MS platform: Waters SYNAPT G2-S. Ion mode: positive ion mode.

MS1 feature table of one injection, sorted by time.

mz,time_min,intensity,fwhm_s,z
537.4852,4.71,1.3e3,266,-
803.6346,4.71,9.9e2,34,-
517.3476,4.71,9.5e2,187,-
158.1541,4.71,8.3e2,91,-
808.7357,4.71,8.0e2,58,-
251.0462,4.71,7.3e2,192,-
379.1925,4.71,6.1e2,26,-
655.3782,4.71,5.9e2,84,-
295.2082,4.71,5.5e2,29,-
799.2379,4.79,1.1e3,21,-
723.5009,4.79,1.1e3,25,-
509.3588,4.79,1.0e3,163,-
458.2733,4.79,7.9e2,133,-
441.3205,4.79,7.0e2,33,-
377.2095,4.79,6.1e2,33,-
711.2056,4.79,6.0e2,55,-
773.6055,4.79,4.5e2,45,-
230.1514,4.85,9.9e2,175,-
689.1991,4.85,9.3e2,241,-
731.5252,4.85,8.8e2,79,-
419.3145,4.85,7.4e2,175,-
280.0958,4.85,5.9e2,87,-
799.2453,4.94,2.0e3,130,-
459.2715,4.94,9.5e2,25,-
411.1816,4.94,9.2e2,104,-
820.7345,4.94,8.2e2,113,-
498.2378,4.94,7.9e2,166,-
790.5922,4.94,6.2e2,24,-
706.4976,4.94,5.9e2,42,-
806.7201,4.94,5.4e2,29,-
633.4257,4.94,4.7e2,46,-
839.6481,5.00,1.1e3,199,-
605.4004,5.00,8.1e2,21,-
193.1696,5.00,6.7e2,113,-
813.6258,5.06,1.3e3,37,1
720.5166,5.06,9.5e2,75,-
503.3300,5.06,9.5e2,38,-
547.3565,5.06,8.6e2,145,-
567.3274,5.06,8.5e2,123,-
746.5500,5.06,8.2e2,104,-
719.5251,5.06,7.4e2,50,-
845.6653,5.06,7.0e2,33,-
734.5260,5.06,6.5e2,41,-
168.1494,5.06,6.2e2,42,-
759.5626,5.14,1.1e3,38,-
363.3094,5.14,1.1e3,183,-
635.4094,5.14,1.1e3,104,-
311.2035,5.14,1.1e3,200,-
764.2102,5.14,5.7e2,41,-
823.7543,5.14,4.8e2,38,-
268.1619,5.20,8.3e2,29,-
552.6327,5.20,8.1e2,108,-
693.4433,5.20,7.5e2,63,-
331.1505,5.20,6.9e2,54,-
849.4445,5.20,6.5e2,82,-
487.5049,5.28,1.8e3,216,-
241.2718,5.28,1.1e3,233,-
591.3825,5.28,9.6e2,199,-
717.3707,5.28,9.3e2,58,-
685.4359,5.28,8.9e2,91,-
785.3955,5.28,7.9e2,50,-
338.3412,5.28,6.0e2,87,-
665.3866,5.28,5.6e2,50,-
309.1873,5.28,5.0e2,24,-
274.1700,5.28,4.6e2,41,-
374.3404,5.34,9.9e2,217,-
837.6003,5.34,9.7e2,79,-
457.3002,5.34,9.7e2,162,-
801.6187,5.34,9.0e2,82,-
389.3953,5.34,7.3e2,92,-
149.0597,5.34,6.1e2,96,-
173.0780,5.34,5.7e2,75,-
389.1917,5.34,4.7e2,41,-
688.5163,5.34,4.7e2,29,-
731.1316,5.42,1.5e3,87,-
393.2080,5.42,8.9e2,267,-
349.3285,5.42,8.0e2,216,-
246.1239,5.42,7.8e2,29,-
605.3927,5.42,7.8e2,82,-
761.5645,5.42,7.3e2,46,-
181.0332,5.42,6.9e2,104,-
775.5873,5.42,5.1e2,33,-
136.9401,5.48,1.2e3,116,-
473.3212,5.48,8.9e2,178,-
298.3456,5.48,8.0e2,96,-
691.4825,5.48,4.4e2,53,-
786.5924,5.54,1.5e3,66,-
405.2241,5.54,7.7e2,108,-
429.2948,5.54,7.3e2,104,-
238.1796,5.54,5.8e2,29,-
118.0652,5.54,5.6e2,70,-
673.3376,5.62,1.4e3,159,-
762.2048,5.62,1.4e3,42,-
347.3131,5.62,1.1e3,241,-
717.5128,5.62,8.4e2,91,-
380.2921,5.62,7.7e2,54,-
193.1443,5.62,6.4e2,58,-
271.1519,5.62,6.1e2,67,-
320.2934,5.68,9.1e2,209,-
503.3333,5.68,8.0e2,82,-
